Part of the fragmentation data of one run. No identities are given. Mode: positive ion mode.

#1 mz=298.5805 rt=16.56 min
        MZ     Height
---------------------
   121.080        709
   123.083        170
   146.926        339
   169.114         96
   182.991        528
   185.048         49
   198.834        715
   199.978        223
   219.147        463
   245.272        227
   252.771        184
   253.126        351
   255.178        567
   270.307        999
   278.147        364
   278.990        345
   282.303        206

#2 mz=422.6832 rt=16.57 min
        MZ     Height
---------------------
   120.066         30
   134.100        498
   135.140         62
   148.124        100
   162.160         47
   274.243         22
   296.215        162
   297.224         23
   322.214         81
   336.243        999
   337.235        422
   338.250         53
   339.330         29
   350.235         95
   351.289         97
   352.274         26
   377.070         24

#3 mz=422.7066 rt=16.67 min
        MZ     Height
---------------------
   120.139         20
   134.125        289
   135.144         43
   148.121        115
   162.076         23
   296.256         73
   322.236         88
   323.204         29
   336.257        999
   337.243        352
   338.248         79
   350.293        109
   351.272         56

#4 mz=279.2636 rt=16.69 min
        MZ     Height
---------------------
   105.106         57
   109.093         75
   121.108        270
   131.130        157
   135.087        200
   137.065         95
   145.084        158
   149.139        219
   151.098         87
   159.149         66
   167.028         79
   169.078         85
   177.072        232
   179.053         56
   181.117        136
   191.089        208
   205.046         54
   207.075         99
   208.088        999
   209.121        245
   219.165         97
   247.054         57

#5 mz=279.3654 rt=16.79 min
        MZ     Height
---------------------
   107.113         69
   121.095        194
   131.177         84
   135.095        213
   145.066         82
   149.062        193
   155.082         46
   159.042         56
   161.122         44
   161.985         49
   163.076        124
   167.120        173
   169.076         74
   173.089         93
   177.070        198
   181.108         82
   191.088        159
   201.212         42
   207.062         90
   208.077        999
   209.087        267
   247.079         63

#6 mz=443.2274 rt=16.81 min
        MZ     Height
---------------------
   241.131        380
   261.083        999
   262.129        396
   271.126        264
   275.981        332
   295.122        239
   309.230        252
   315.167        286
   367.237        322
   382.230        233
   382.742        236
   383.275        415
   385.215        714
   386.325        244
   399.737        228
   423.319        831
   424.227        599
   425.151        559
   426.046        240
   426.449        280
   427.180        553
   441.209        725

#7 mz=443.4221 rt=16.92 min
        MZ     Height
---------------------
   192.147        136
   255.867        194
   261.087        999
   283.214        153
   309.333        233
   311.297        194
   315.206        229
   337.157        151
   356.272        146
   380.168        156
   382.291        177
   385.234        371
   396.356        130
   397.681        134
   398.175        131
   399.178        246
   407.299        230
   423.326        193
   424.294        393
   425.378        158
   426.300        436
   441.238        233

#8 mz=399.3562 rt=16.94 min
        MZ     Height
---------------------
   149.050        450
   198.116        243
   217.010        999
   240.116        215
   254.206        245
   257.253        291
   267.272        222
   283.259        217
   298.198        336
   299.180        568
   300.182        486
   314.257        319
   327.273        602
   341.255        251
   353.242        436
   354.273        305
   379.175        217
   380.355        845
   381.139        357
   381.366        515
   397.001        210
   397.285        467

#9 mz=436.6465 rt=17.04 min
        MZ     Height
---------------------
   134.105        448
   148.130        177
   195.053        132
   296.280         92
   310.215        329
   311.152         66
   312.292        167
   336.260        340
   337.262        221
   338.285         99
   348.210         66
   350.281        999
   351.342        351
   364.259        141
   365.244         88
   377.223         68
   391.213        168
   400.453         96
   406.398         64
   408.383         90
   418.416        285
   419.442        153

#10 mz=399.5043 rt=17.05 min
        MZ     Height
---------------------
   198.945        585
   212.187        276
   217.165        241
   228.210        188
   240.239        210
   252.155        200
   257.216        258
   258.186        162
   286.264        193
   299.130        999
   311.209        301
   315.076        356
   317.139        183
   340.263        178
   341.211        374
   351.797        157
   353.281        190
   354.149        188
   359.028        184
   380.363        445
   382.377        182
   389.745        173

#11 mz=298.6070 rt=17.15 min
        MZ     Height
---------------------
   100.084        245
   142.927        105
   182.990         74
   197.053        280
   207.209        454
   219.272        242
   252.178        356
   252.872        106
   253.834        791
   255.178        326
   268.241        203
   273.959        956
   279.116        999
   282.270         74

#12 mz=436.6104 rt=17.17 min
        MZ     Height
---------------------
   134.119        569
   135.079         41
   148.114        127
   195.135         37
   210.132         27
   229.081         36
   296.202         53
   310.197        100
   321.190         41
   322.234         98
   336.248        589
   337.292        383
   338.280        101
   350.289        999
   351.266        450
   352.382         95
   364.231         72
   378.186         26
   379.182         66
   391.203         78
   418.425         87
   419.346         33

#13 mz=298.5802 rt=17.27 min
        MZ     Height
---------------------
   121.146        225
   153.990         96
   163.084        635
   172.897        534
   173.150        999
   186.991        290
   199.147        317
   210.959         81
   212.236         75
   252.734        407
   253.088        887
   254.110         82
   255.054        296
   270.317        234
   279.140        411
   280.216        436
   280.895        148
   281.199        795

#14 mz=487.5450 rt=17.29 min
        MZ     Height
---------------------
   264.133         87
   305.110        806
   315.151        181
   335.133         91
   339.201        104
   351.141        121
   415.128         77
   426.378        135
   427.389        177
   429.216        209
   441.329        326
   443.210        138
   445.238        999
   446.322        142
   463.928         76
   467.285         86
   468.388        181
   469.237        236
   470.360        177
   471.216        123
   485.228        235
   485.399         83

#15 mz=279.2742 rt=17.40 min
        MZ     Height
---------------------
   107.110        114
   109.110         61
   121.112        119
   131.074        139
   135.123        110
   145.049         78
   149.128        192
   159.059         74
   163.038         76
   167.004        112
   173.162        111
   177.093        281
   181.041        108
   191.039        164
   201.185         65
   205.160         60
   207.068        104
   208.092        999
   209.132        271
   219.176         73
   247.165         87
   264.167         84

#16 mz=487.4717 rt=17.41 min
        MZ     Height
---------------------
   217.189        108
   231.144        106
   305.151        757
   306.117        201
   319.155        150
   337.121        167
   340.240        110
   341.099        104
   344.200        116
   353.114        118
   428.399        119
   429.270        313
   443.255        246
   444.254        113
   445.254        999
   446.251        171
   461.088         99
   467.235        120
   468.339        144
   469.150        147
   471.350        356
   485.213        155

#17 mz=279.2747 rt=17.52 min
        MZ     Height
---------------------
   109.098         88
   121.091        225
   131.106        143
   135.086        215
   139.137         53
   145.152         93
   149.059        145
   159.058         53
   167.119        144
   173.131         73
   175.043         42
   177.063        285
   181.052        115
   191.101        154
   201.110         95
   205.079         71
   207.047         62
   208.137        999
   209.092        112
   219.127         68
   247.122         85
   264.173         48

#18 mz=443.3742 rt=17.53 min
        MZ     Height
---------------------
   175.145        249
   213.063        206
   231.109        206
   261.113        999
   271.102        324
   273.046        217
   286.251        191
   306.738        207
   313.135        210
   315.143        386
   329.114        216
   330.212        236
   351.992        206
   382.380        248
   385.152        383
   394.116        216
   397.253        174
   406.718        176
   415.389        175
   425.258        404
   427.201        231
   441.286        254

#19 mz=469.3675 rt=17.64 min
        MZ     Height
---------------------
   199.055        230
   283.143        275
   300.196        475
   327.135        249
   328.114        277
   328.681        345
   335.047        223
   337.177        722
   339.196        999
   340.168        369
   341.139        495
   379.210        241
   405.196        207
   412.235        322
   413.319        251
   420.236        279
   421.870        266
   427.245        382
   427.757        249
   433.267        256
   435.210        214
   451.352        344

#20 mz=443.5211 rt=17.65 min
        MZ     Height
---------------------
   172.961        356
   244.074        673
   261.113        999
   263.306        516
   288.021        389
   306.833        809
   309.252        339
   311.327        795
   314.124        433
   315.085        347
   334.166        360
   337.166        457
   365.186        425
   367.146        406
   397.185        619
   398.959        490
   399.245        328
   413.235        460
   421.403        400
   424.661        327
   425.351        881
   427.111        476

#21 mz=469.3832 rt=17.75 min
        MZ     Height
---------------------
   292.153        219
   299.175        503
   327.232        342
   328.235        248
   335.075        315
   337.155        663
   338.117        221
   339.125        999
   341.179        448
   384.222        253
   385.225        223
   392.225        458
   398.294        222
   399.206        223
   405.228        270
   413.251        210
   419.265        239
   420.223        313
   427.232        284
   433.251        359
   434.284        459
   467.147        288

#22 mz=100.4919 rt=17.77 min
        MZ     Height
---------------------
   100.045        999
   100.346        671
   100.771        910

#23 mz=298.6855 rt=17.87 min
        MZ     Height
---------------------
   139.937        427
   172.022        418
   183.022        525
   219.991        459
   251.056        407
   254.116        426
   255.084        393
   268.155        597
   269.982        441
   273.799        768
   279.035        852
   281.949        554
   283.869        999
   286.779        565

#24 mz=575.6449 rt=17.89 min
        MZ     Height
---------------------
   211.013        667
   340.199        546
   355.224        557
   393.127        566
   455.326        625
   468.298        566
   495.390        717
   498.708        750
   529.153        936
   530.751        653
   535.553        611
   544.393        905
   548.337        859
   551.343        799
   551.647        591
   552.130        667
   552.755        999
   556.155        683
   557.026        819
   559.049        629
   559.242        712
   565.554        618

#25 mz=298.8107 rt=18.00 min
        MZ     Height
---------------------
   163.163        155
   183.095        157
   186.025        189
   250.848        203
   279.033        195
   283.193        205
   283.913        999
   295.089        167

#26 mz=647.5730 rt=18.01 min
        MZ     Height
---------------------
   235.085        130
   273.072         74
   291.044         80
   329.205        195
   347.160        138
   348.107         44
   385.204        368
   386.275         94
   403.198         52
   423.256         54
   441.292        999
   442.274        312
   527.339         51
   535.258         99
   591.350        489
   592.360        160
   601.424         41
   615.167         65
   625.318         44
   627.427         51
   630.678         44
   636.116         44

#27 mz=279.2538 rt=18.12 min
        MZ     Height
---------------------
   119.062         65
   121.113        151
   131.123        138
   133.057         75
   135.160        209
   145.176        170
   149.086        251
   159.192         93
   161.163         61
   163.028        139
   167.036         64
   169.108         75
   173.015         83
   177.070        305
   191.081        236
   205.041         60
   207.150        103
   208.083        999
   209.127        164
   219.074         67
   255.796         72
   259.060         75

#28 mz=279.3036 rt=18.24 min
        MZ     Height
---------------------
   107.087        117
   121.144        217
   131.047         88
   135.130         84
   136.066         83
   149.043        211
   159.081        107
   163.189         78
   167.091        115
   169.088        110
   177.060        184
   179.015         79
   181.133        125
   189.137        160
   191.099        172
   205.094         92
   207.132        210
   208.123        999
   209.081        228
   218.954        177
   259.204         80
   275.897         80

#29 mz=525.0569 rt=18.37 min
        MZ     Height
---------------------
   233.006         98
   327.253         85
   401.216        120
   410.187         69
   425.171         81
   443.308         68
   444.020        293
   444.208         68
   445.317        999
   446.288        262
   477.942         81
   486.763         85
   490.958         79
   501.570         62
   502.272        123
   502.805         80
   503.081         64
   504.225         75
   507.409         78
   513.209         99
   514.169         77
   515.712         67

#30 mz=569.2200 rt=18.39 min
        MZ     Height
---------------------
   277.096         51
   361.898        230
   445.275        195
   468.120         55
   469.184         54
   480.415         65
   489.288        999
   490.295        273
   491.338         55
   506.219         70
   509.214         73
   510.734        106
   521.738        106
   522.640         64
   523.097         51
   528.534         54
   530.917         52
   546.958         55
   549.998         79
   550.821         87
   556.272         50
   567.114         60

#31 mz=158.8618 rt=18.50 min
        MZ     Height
---------------------
   106.022         75
   113.005        114
   141.998        199
   149.028         68
   149.941        999

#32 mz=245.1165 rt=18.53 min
        MZ     Height
---------------------
   116.017         28
   120.093         55
   128.911         34
   170.993         47
   172.968        999
   174.098         23
   175.154         26
   184.049        146
   184.911         27
   202.007         97
   203.034         58
   204.024         33
   214.848         29
   215.086         36
   217.150        106
   219.970         78
   220.862         28
   221.775         54
   226.106         24

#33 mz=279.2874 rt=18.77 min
        MZ     Height
---------------------
   121.052        162
   131.133        121
   135.136         88
   145.094         74
   149.053        102
   159.105        152
   163.079        118
   167.068        123
   169.073        139
   173.157        112
   177.100        275
   181.137         86
   191.063        128
   205.149         74
   207.038        162
   208.101        999
   209.059        187
   218.995        269
   259.110        189
   261.028         73
   263.092         89
   276.867        149

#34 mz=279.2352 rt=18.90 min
        MZ     Height
---------------------
   107.130        131
   121.119        147
   131.104        131
   135.174        153
   145.083        175
   149.118        121
   163.114        238
   167.072        119
   169.014        126
   177.061        453
   181.109        132
   191.096        168
   204.918         97
   207.045        201
   208.058        999
   209.131        276
   219.066        373
   220.003        207
   258.976        150
   259.763        109
   275.897         95
   276.978        198

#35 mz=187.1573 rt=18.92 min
        MZ     Height
---------------------
   113.098        127
   114.992        642
   125.028        179
   135.942        577
   140.965        822
   142.970        336
   143.947        449
   145.987        151
   149.026        172
   155.015        208
   158.898        380
   161.997        364
   163.043        115
   163.900        999
   166.913        135
   168.973        119
   181.955        121

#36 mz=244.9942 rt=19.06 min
        MZ     Height
---------------------
   120.088        999
   157.072        124
   170.907        176
   173.067        521
   183.129        147
   185.071        156
   187.172        180
   189.022        138
   199.195        188
   201.154        259
   211.777        132
   214.960        126
   215.184        257
   215.772        179
   217.102        676
   219.804        138
   220.889        188
   221.882        193
   227.070        492
   228.001        344
   228.949        207
   239.834        223

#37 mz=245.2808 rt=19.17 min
        MZ     Height
---------------------
   120.086        999
   134.890        186
   144.049        182
   172.992        692
   184.052        211
   187.202        281
   189.109        191
   196.959        180
   199.118        550
   201.197        368
   201.834        157
   204.068        303
   208.998        338
   217.187        551
   217.774        359
   221.866        384
   225.197        276
   227.147        768
   228.871        479
   229.072        485
   229.928        187
   242.961        423

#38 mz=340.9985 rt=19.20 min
        MZ     Height
---------------------
   109.129        315
   110.928        671
   123.123        587
   135.112        475
   151.035        730
   185.133        502
   234.154        330
   238.803        409
   247.306        389
   252.053        353
   265.194        832
   266.129        599
   283.225        587
   285.238        999
   293.794        455
   294.796        622
   311.162        337
   315.866        340
   321.126        622
   323.292        674
   329.070        401
   338.100        391

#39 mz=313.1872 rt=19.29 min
        MZ     Height
---------------------
   109.144        999
   145.025        324
   151.160        278
   165.132        290
   171.115        231
   187.189        256
   201.124        352
   225.978        434
   235.211        250
   237.223        382
   237.867        230
   238.837        323
   242.960        220
   257.250        908
   270.991        241
   285.232        225
   289.680        264
   293.029        474
   294.096        931
   295.216        453
   295.822        231
   298.038        340

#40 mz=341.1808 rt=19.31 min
        MZ     Height
---------------------
   109.144        460
   111.081        407
   117.021        402
   179.133        628
   229.235        496
   243.961        257
   247.259        356
   264.053        598
   265.195        620
   283.218        448
   285.273        999
   286.357        495
   295.084        271
   295.882        258
   299.783        400
   301.273        278
   317.820        412
   319.784        352
   321.816        606
   322.124        318
   322.331        269
   324.047        396

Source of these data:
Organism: Fungi
MS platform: amaZon X
Preparation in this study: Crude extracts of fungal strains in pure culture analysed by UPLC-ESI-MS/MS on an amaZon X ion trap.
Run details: setting: root endosphere isolate; material: crude extract of pure fungal culture; method: UPLC-ESI-MS/MS, amaZon X
Study: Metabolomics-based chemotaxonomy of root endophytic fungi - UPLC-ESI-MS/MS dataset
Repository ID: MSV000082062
